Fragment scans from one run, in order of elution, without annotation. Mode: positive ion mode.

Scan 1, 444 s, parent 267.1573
**high (> 40 %)** 267.157
**mid (10–40 %)** 111.043	177.162	194.963	209.114	211.132
**low (≤ 10 %)** 174.021	251.163

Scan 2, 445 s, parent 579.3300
**high (> 40 %)** 180.990	235.002	262.996	579.333
**mid (10–40 %)** 162.979	199.002	216.989	217.990	281.007	319.059	375.118	449.192	505.259	506.258

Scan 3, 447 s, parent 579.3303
**high (> 40 %)** 180.989	262.996	450.196	579.331
**mid (10–40 %)** 183.106	216.990	235.000	244.988	375.120	449.193	505.258	523.271	577.375	577.406

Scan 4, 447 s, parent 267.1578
**high (> 40 %)** 267.160
**mid (10–40 %)** 107.080	115.073	233.226	249.155	250.115	251.240
**low (≤ 10 %)** 250.149

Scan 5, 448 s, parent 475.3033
**high (> 40 %)** 251.047	252.061	307.086	307.110	363.177	419.233	420.234	475.297
**mid (10–40 %)** 101.093	233.092	259.024	308.111	327.293	383.210

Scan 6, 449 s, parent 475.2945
**high (> 40 %)** 97.065	251.045	307.111	363.176	419.237
**mid (10–40 %)** 121.108	157.128	199.104	218.117	308.116	364.179	456.362	472.398	473.346

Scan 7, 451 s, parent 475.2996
**high (> 40 %)** 199.098	251.046	307.113	363.177	419.232	475.296
**mid (10–40 %)** 96.090	105.033	271.211	292.975	295.222	307.082	364.171	421.238

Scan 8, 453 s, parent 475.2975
**high (> 40 %)** 251.046	363.173	419.235
**mid (10–40 %)** 217.194	307.105	308.114	364.181	382.193	420.234	457.323	458.285	459.340	472.316	473.320

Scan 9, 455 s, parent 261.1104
**high (> 40 %)** 261.109
**mid (10–40 %)** 156.998	229.098

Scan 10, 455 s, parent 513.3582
**high (> 40 %)** 129.056	159.118	176.152	186.131	189.176	191.179	207.158	239.183	244.003	327.213	454.340	495.344	511.348	513.351

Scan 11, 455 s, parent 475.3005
**high (> 40 %)** 251.047	307.109
**mid (10–40 %)** 100.084	123.113	221.082	252.054	253.067	305.023	309.705	363.172	364.173	419.235	421.364	475.297

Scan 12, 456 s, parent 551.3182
**high (> 40 %)** 551.320
**mid (10–40 %)** 95.086	115.961	133.103	143.070	215.141	237.042	263.135	298.354	325.285	469.082	531.135	535.402	537.402

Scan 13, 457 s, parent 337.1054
**high (> 40 %)** 337.104
**mid (10–40 %)** 121.099	151.098	227.197	255.120	255.244	321.317	324.157	335.218
**low (≤ 10 %)** 335.145

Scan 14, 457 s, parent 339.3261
**high (> 40 %)** 337.106
**mid (10–40 %)** 121.101	125.096	139.078	173.979	181.157	182.166	187.146	199.170	205.124	237.186	241.211	321.304	337.193

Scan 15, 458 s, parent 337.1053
**high (> 40 %)** 337.104
**mid (10–40 %)** 206.991	217.203	236.138	312.244	321.349	335.215
**low (≤ 10 %)** 140.042	153.144	275.197	288.726	293.087	310.087	321.317

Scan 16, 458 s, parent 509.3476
**high (> 40 %)** 509.344
**mid (10–40 %)** 97.100	385.693	493.418	506.356	507.336
**low (≤ 10 %)** 90.060	193.110	195.119	245.234	251.141	268.169	439.247	495.371

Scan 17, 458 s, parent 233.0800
**high (> 40 %)** 163.053	233.082
**mid (10–40 %)** 111.083	175.035	216.168

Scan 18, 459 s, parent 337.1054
**high (> 40 %)** 337.104
**mid (10–40 %)** 95.086	162.901	185.157	199.134	275.157	281.998	289.068	321.272	335.264
**low (≤ 10 %)** 205.022	233.204	309.905	315.030

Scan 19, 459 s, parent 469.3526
**high (> 40 %)** 469.353
**mid (10–40 %)** 111.123	158.090	163.148	213.125	253.058	253.096	268.130	273.199	295.229	313.288	449.393	455.310	467.265

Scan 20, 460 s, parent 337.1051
**high (> 40 %)** 337.107
**mid (10–40 %)** 219.218
**low (≤ 10 %)** 111.119	161.132	175.159	210.884	225.194	241.268	292.873	295.219	302.937	303.301	335.250	335.294

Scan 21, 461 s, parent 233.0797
**high (> 40 %)** 233.081
**mid (10–40 %)** 163.140
**low (≤ 10 %)** 199.185	215.118

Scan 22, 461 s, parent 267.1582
**high (> 40 %)** 267.157
**mid (10–40 %)** 127.147	226.235	231.098	246.158	249.120	249.145	249.195	250.155

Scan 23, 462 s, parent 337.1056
**high (> 40 %)** 337.106
**mid (10–40 %)** 191.181	213.012	224.030
**low (≤ 10 %)** 146.105	175.146	226.133	245.072	255.230	269.250	287.152	315.232	321.316	335.205

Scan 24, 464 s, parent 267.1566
**high (> 40 %)** 267.158
**mid (10–40 %)** 96.971	101.061	137.148	163.110	167.110	177.165	191.179	219.021	227.240	247.241	249.136	258.018
**low (≤ 10 %)** 251.199

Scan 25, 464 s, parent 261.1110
**high (> 40 %)** 261.109
**mid (10–40 %)** 149.095	151.111	153.135	177.171	197.125	221.877	227.174

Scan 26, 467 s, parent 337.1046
**high (> 40 %)** 337.103
**mid (10–40 %)** 139.112	149.961	197.061	222.080	238.213	318.182	335.122	335.224
**low (≤ 10 %)** 316.054	333.396

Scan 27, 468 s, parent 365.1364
**high (> 40 %)** 365.133
**mid (10–40 %)** 141.090	144.096	151.097	162.906	231.140	251.055	263.121	281.058	363.209	363.304

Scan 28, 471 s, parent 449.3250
**high (> 40 %)** 449.323
**mid (10–40 %)** 121.099	132.089	430.339	447.334
**low (≤ 10 %)** 111.121	193.126	215.129	217.164	385.344	394.305	413.349	422.088	432.366

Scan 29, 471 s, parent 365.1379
**high (> 40 %)** 365.140
**mid (10–40 %)** 109.102	115.113	152.966	167.073	175.119	188.029	251.169	303.182	307.029	343.712	344.214	347.318	363.217

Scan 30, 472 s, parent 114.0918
**high (> 40 %)** 114.092
**mid (10–40 %)** 86.048

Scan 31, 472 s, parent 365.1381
**high (> 40 %)** 365.138
**mid (10–40 %)** 97.104	109.101	115.109	149.134	171.981	178.964	205.016	205.190	236.993	243.102	319.193	347.266	363.218

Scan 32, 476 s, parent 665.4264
**high (> 40 %)** 665.422
**mid (10–40 %)** 98.096	167.104	199.109	233.003	265.151	326.230	361.890	409.204	410.184	491.327	563.261	649.470	663.476

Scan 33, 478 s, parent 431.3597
**high (> 40 %)** 413.344	414.350
**mid (10–40 %)** 93.067	135.043	135.077	149.093	160.123	187.147	205.194	247.260	275.277	393.378	429.374	429.389

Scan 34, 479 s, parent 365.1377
**high (> 40 %)** 365.138
**mid (10–40 %)** 111.045	117.092	121.113	175.027	190.051	227.177	240.153	261.111	305.254	335.176	347.208

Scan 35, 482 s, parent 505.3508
**high (> 40 %)** 505.352
**low (≤ 10 %)** 97.102	157.113	212.123	223.129	241.187	251.127	261.114	274.045	285.204	484.384	485.327	498.871	503.339

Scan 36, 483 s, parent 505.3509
**high (> 40 %)** 505.349
**low (≤ 10 %)** 153.092	172.996	181.080	190.122	201.126	224.131	249.104	265.158	324.065	403.254	470.080	490.892	503.364

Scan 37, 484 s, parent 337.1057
**high (> 40 %)** 337.106
**mid (10–40 %)** 219.212	243.137	319.276	323.016
**low (≤ 10 %)** 165.046	321.197	327.094	335.230	335.307

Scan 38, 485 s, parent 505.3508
**high (> 40 %)** 505.349
**low (≤ 10 %)** 91.040	151.152	159.118	241.113	280.235	321.204	448.887	463.356	469.394	471.104	482.405	503.326	503.387

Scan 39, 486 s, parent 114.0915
**high (> 40 %)** 114.092
**mid (10–40 %)** 96.086

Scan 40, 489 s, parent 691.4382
**high (> 40 %)** 691.438
**mid (10–40 %)** 125.098	209.081	211.094	227.127	283.153	397.222	415.243	437.217	483.364	503.334	505.351	653.471	689.459

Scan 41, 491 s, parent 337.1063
**high (> 40 %)** 337.104
**mid (10–40 %)** 309.319
**low (≤ 10 %)** 224.083	254.863

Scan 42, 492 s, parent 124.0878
**high (> 40 %)** 124.087
**mid (10–40 %)** 123.079	124.040	124.062

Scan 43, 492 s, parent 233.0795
**high (> 40 %)** 233.081
**mid (10–40 %)** 135.976	209.976	215.118

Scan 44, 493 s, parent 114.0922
**high (> 40 %)** 114.091
**mid (10–40 %)** 114.118

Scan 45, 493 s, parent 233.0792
**high (> 40 %)** 233.079
**mid (10–40 %)** 145.004

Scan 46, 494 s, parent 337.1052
**high (> 40 %)** 337.105
**low (≤ 10 %)** 83.063	95.080	110.074	214.878	217.120	227.077	263.141	298.298	299.317	317.228	318.020	318.073	319.292

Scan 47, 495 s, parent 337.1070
**high (> 40 %)** 337.103
**low (≤ 10 %)** 133.103	160.071	238.180	266.918	298.274	298.308	299.317	303.670	307.189	321.063	335.184	335.203

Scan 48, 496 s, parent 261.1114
**high (> 40 %)** 261.110
**mid (10–40 %)** 220.996	227.160	228.152	243.154

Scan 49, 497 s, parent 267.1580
**high (> 40 %)** 267.155
**mid (10–40 %)** 125.056	136.914	208.090	210.120	227.993	265.141
**low (≤ 10 %)** 143.144

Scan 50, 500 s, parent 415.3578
**high (> 40 %)** 415.357
**mid (10–40 %)** 105.035	175.111	207.212	229.134	285.152	330.947	379.336	396.422	397.410	398.428	413.314
**low (≤ 10 %)** 252.183	413.259

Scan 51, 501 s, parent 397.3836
**high (> 40 %)** 175.148	397.383
**mid (10–40 %)** 85.109	119.089	121.101	123.121	149.131	187.146	214.166	217.205	221.233	258.215	315.305	395.365

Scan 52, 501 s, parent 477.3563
**high (> 40 %)** 477.355
**low (≤ 10 %)** 105.076	117.098	125.138	129.922	195.175	245.231	251.047	267.811	337.110	363.180	425.364	474.004	475.362

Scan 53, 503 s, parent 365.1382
**high (> 40 %)** 365.135
**mid (10–40 %)** 110.103	126.065	155.095	267.052	305.990	346.984
**low (≤ 10 %)** 363.214

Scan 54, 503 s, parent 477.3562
**high (> 40 %)** 477.354
**mid (10–40 %)** 81.074	107.086	109.098	163.076	165.089	204.116	233.082	240.896	248.155	267.146	311.217	364.186	430.282

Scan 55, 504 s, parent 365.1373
**high (> 40 %)** 365.138
**mid (10–40 %)** 117.094	123.044	251.128	291.163	307.158	348.098	349.340
**low (≤ 10 %)** 361.409

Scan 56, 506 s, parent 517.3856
**high (> 40 %)** 261.147	517.388
**mid (10–40 %)** 95.088	107.090	233.112	515.371
**low (≤ 10 %)** 91.051	201.072	235.135	262.152	305.169	337.110	444.274	481.389

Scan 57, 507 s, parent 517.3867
**high (> 40 %)** 261.147	517.388
**mid (10–40 %)** 151.081	168.841	179.108	185.931	207.107	235.136	262.148	263.145	356.092	360.135	483.386	484.406

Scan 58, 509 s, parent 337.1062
**high (> 40 %)** 337.105
**mid (10–40 %)** 265.249	271.923	282.289	335.185	335.209
**low (≤ 10 %)** 219.209	304.304	334.090

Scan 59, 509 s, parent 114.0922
**high (> 40 %)** 114.091
**mid (10–40 %)** 113.072	113.782	113.825	114.112

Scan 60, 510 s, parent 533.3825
**high (> 40 %)** 533.380
**mid (10–40 %)** 146.102	245.091	249.115	257.177	260.005	275.131	331.224	418.321	517.492	531.378
**low (≤ 10 %)** 165.092	193.126	233.082

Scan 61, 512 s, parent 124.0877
**high (> 40 %)** 124.039	124.088
**mid (10–40 %)** 123.086	124.116

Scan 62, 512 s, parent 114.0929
**high (> 40 %)** 114.092
**mid (10–40 %)** 100.373	103.952

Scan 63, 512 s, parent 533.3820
**high (> 40 %)** 533.378
**mid (10–40 %)** 97.065	182.086	211.121	236.135	248.146	275.131	285.227	291.164	331.225	399.957	475.271	531.356	531.385

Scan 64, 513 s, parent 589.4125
**high (> 40 %)** 589.406
**mid (10–40 %)** 111.079	117.094	149.063	165.094	167.178	231.134	243.177	273.189	333.168	339.267	449.338	587.423	587.566

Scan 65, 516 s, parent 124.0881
**high (> 40 %)** 124.087
**mid (10–40 %)** 123.083	124.155
**low (≤ 10 %)** 124.000	124.127

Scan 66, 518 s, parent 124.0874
**high (> 40 %)** 124.088
**mid (10–40 %)** 123.093	124.032
**low (≤ 10 %)** 123.928

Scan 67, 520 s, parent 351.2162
**high (> 40 %)** 351.211
**mid (10–40 %)** 103.076	151.073	151.100	197.132	220.171	283.156	291.143	295.023	302.104	324.287	331.143	335.306	349.204

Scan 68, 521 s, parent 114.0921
**high (> 40 %)** 114.091
**mid (10–40 %)** 96.082

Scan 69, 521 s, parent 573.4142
**high (> 40 %)** 317.172	573.411
**mid (10–40 %)** 145.105	168.089	189.083	223.133	235.203	261.107	318.151	318.177	319.189	539.431	570.425	571.400

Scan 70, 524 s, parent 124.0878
**high (> 40 %)** 124.088
**low (≤ 10 %)** 83.060

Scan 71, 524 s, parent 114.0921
**high (> 40 %)** 114.091
**mid (10–40 %)** 114.112
**low (≤ 10 %)** 114.150	114.565

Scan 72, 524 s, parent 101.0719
**high (> 40 %)** 101.072
**mid (10–40 %)** 100.076	100.509

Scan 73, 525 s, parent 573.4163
**high (> 40 %)** 317.174	573.416
**mid (10–40 %)** 97.104	167.104	233.113	261.111	317.088	318.177	319.185	406.228	553.482	571.389
**low (≤ 10 %)** 81.029	301.033

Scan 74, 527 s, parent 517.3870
**high (> 40 %)** 233.113	517.389
**mid (10–40 %)** 189.091	195.143	234.120	234.150	235.136	251.129	279.155	283.139	315.305	355.249	377.291	515.361

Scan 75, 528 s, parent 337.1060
**high (> 40 %)** 337.105
**mid (10–40 %)** 120.064	176.116
**low (≤ 10 %)** 81.071	151.073	151.095	153.128	289.107	319.153	320.203	321.187	335.189	335.216	335.222

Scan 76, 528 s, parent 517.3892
**high (> 40 %)** 517.383
**mid (10–40 %)** 95.091	114.060	195.137	211.134	233.111	262.140	308.833	337.204	370.704	413.392	483.404	515.348	515.841

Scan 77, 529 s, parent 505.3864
**high (> 40 %)** 505.385
**mid (10–40 %)** 109.064	133.116	205.187	218.160	297.115	311.296	411.140	470.336	488.519	503.342
**low (≤ 10 %)** 219.137	333.142	465.361

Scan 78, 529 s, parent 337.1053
**high (> 40 %)** 337.104
**mid (10–40 %)** 335.179
**low (≤ 10 %)** 83.944	103.077	139.099	156.078	321.278	335.219

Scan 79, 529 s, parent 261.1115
**high (> 40 %)** 261.110
**mid (10–40 %)** 149.061	155.095	196.970	209.160	227.149	244.140	256.893
**low (≤ 10 %)** 226.852

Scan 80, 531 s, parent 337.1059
**high (> 40 %)** 337.104
**low (≤ 10 %)** 100.078	233.055	268.264	276.132	319.286	320.290	334.275	334.348	335.207

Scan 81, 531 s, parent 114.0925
**high (> 40 %)** 114.091
**mid (10–40 %)** 113.071

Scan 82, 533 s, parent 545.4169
**high (> 40 %)** 261.145	545.418
**mid (10–40 %)** 199.167	213.031	257.073	261.072	303.139
**low (≤ 10 %)** 149.058	151.090	152.036	152.081	262.142	273.194	402.249

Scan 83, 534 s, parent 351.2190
**high (> 40 %)** 93.069	151.095	153.023	191.105	201.159	207.097	227.202	263.002	265.147	333.299	334.197	349.145	349.209
**mid (10–40 %)** 194.957

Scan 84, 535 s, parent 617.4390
**high (> 40 %)** 617.439
**mid (10–40 %)** 101.037	121.062	278.141	309.109	333.177	363.212	546.416	571.086	587.367	599.431	614.464	615.447	615.491

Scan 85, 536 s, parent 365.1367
**high (> 40 %)** 365.136
**mid (10–40 %)** 97.065	111.119	123.115	177.112	243.112	268.062
**low (≤ 10 %)** 115.073	254.092	291.192	349.263	355.363	363.207

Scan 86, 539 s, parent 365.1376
**high (> 40 %)** 365.141
**mid (10–40 %)** 205.123	242.284	363.214
**low (≤ 10 %)** 181.131	247.116	277.210	292.083	295.082	324.188	349.144	349.375	363.135	363.306

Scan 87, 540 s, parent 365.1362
**high (> 40 %)** 365.138
**mid (10–40 %)** 151.101	173.015	363.173
**low (≤ 10 %)** 125.061	173.156	212.109	263.165	272.278	329.169	335.172	348.686	363.146	363.317

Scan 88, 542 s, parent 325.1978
**high (> 40 %)** 325.201
**mid (10–40 %)** 99.043	136.097	158.968	196.111	231.177	261.896	264.031	269.136	279.892	286.315	297.151	307.201	309.204

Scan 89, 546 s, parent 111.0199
**high (> 40 %)** 98.007	100.958	106.013

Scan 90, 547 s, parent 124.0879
**high (> 40 %)** 124.086
**low (≤ 10 %)** 108.046

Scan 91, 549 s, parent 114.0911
**high (> 40 %)** 114.091
**low (≤ 10 %)** 97.122

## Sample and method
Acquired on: maXis
Run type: blank
Method: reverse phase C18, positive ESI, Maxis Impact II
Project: Lululemon clothes study
Tags: clothes, beauty
